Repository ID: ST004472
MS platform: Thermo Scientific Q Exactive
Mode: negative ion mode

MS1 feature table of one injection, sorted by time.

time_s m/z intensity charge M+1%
871 856.977 4.2e5 - -
871 739.499 4.2e5 - -
871 735.006 3.8e5 - -
871 551.454 3.4e5 - -
871 592.027 2.9e5 - -
871 652.960 2.8e5 - -
871 722.984 2.8e5 - -
871 902.961 1.7e5 - -
871 633.554 1.6e5 - -
872 895.016 9.4e5 - -
872 468.703 9.1e5 - -
872 808.979 8.0e5 2 52
872 510.024 8.0e5 - -
872 849.981 5.9e5 - -
872 732.015 5.4e5 1 70
872 715.958 4.6e5 - -
872 741.004 3.9e5 - -
872 805.027 3.4e5 - -
872 664.982 2.7e5 - -
872 820.962 2.3e5 - -
872 592.493 1.3e5 - -
873 591.991 6.9e5 - -
873 82.003 6.4e5 - -
873 879.502 4.3e5 - -
873 674.496 4.0e5 - -
873 776.007 3.4e5 - -
873 750.978 3.4e5 - -
875 645.475 3.4e5 - -
876 920.085 7.1e5 - -
876 570.092 4.9e5 - -
876 715.496 4.5e5 - -
876 140.009 2.8e5 - -
876 286.991 2.7e5 - -
877 122.985 8.0e5 - -
877 144.024 4.2e5 - -
877 817.011 3.7e5 - -
877 928.030 2.9e5 - -
877 762.960 2.5e5 - -
877 488.088 1.6e5 - -
879 444.041 1.6e5 - -
880 908.017 3.0e5 - -
880 155.032 2.9e5 - -
881 839.084 2.0e5 - -
882 468.696 9.0e5 - -
882 129.055 1.2e5 - -
884 756.499 5.0e5 - -
884 838.500 4.7e5 - -
884 920.503 3.9e5 - -
884 961.004 3.6e5 2 77
884 632.517 3.2e5 - -
884 608.990 3.1e5 - -
884 714.420 2.6e5 - -
885 673.995 9.2e5 - -
885 850.483 2.9e5 - -
885 750.978 2.4e5 - -
885 668.977 2.3e5 - -
885 781.000 1.4e5 - -
885 791.981 1.3e5 - -
885 643.486 1.2e5 - -
886 308.031 6.1e5 - -
886 604.516 4.8e5 - -
886 868.019 1.5e5 - -
886 255.233 1.4e5 - -
888 974.031 4.1e5 - -
888 757.544 2.8e5 - -
889 862.002 7.5e5 - -
889 821.503 4.8e5 - -
889 115.076 3.9e5 - -
889 632.535 3.4e5 - -
889 715.655 3.2e5 - -
889 846.029 3.2e5 - -
889 201.020 1.8e5 - -
891 469.361 7.8e5 - -
891 657.497 6.6e5 - -
891 674.538 6.0e5 - -
891 551.454 5.2e5 - -
891 429.023 3.9e5 - -
891 800.048 3.3e5 - -
891 509.988 2.8e5 - -
891 690.994 2.5e5 - -
891 882.050 1.5e5 - -
891 97.346 1.3e5 - -
892 143.023 8.0e5 - -
892 197.049 2.9e5 - -
892 714.434 2.3e5 - -
892 126.905 1.2e5 - -
893 892.026 6.1e5 - -
893 810.023 5.1e5 - -
893 903.505 4.3e5 - -
893 798.545 2.9e5 - -
893 627.976 1.6e5 - -
893 140.798 1.5e5 - -
895 744.012 8.5e5 - -
895 785.014 7.4e5 - -
895 703.011 7.0e5 2 48
895 963.050 5.5e5 - -
895 823.007 4.9e5 - -
895 619.019 4.7e5 - -
895 931.982 2.8e5 - -
895 282.974 2.4e5 - -
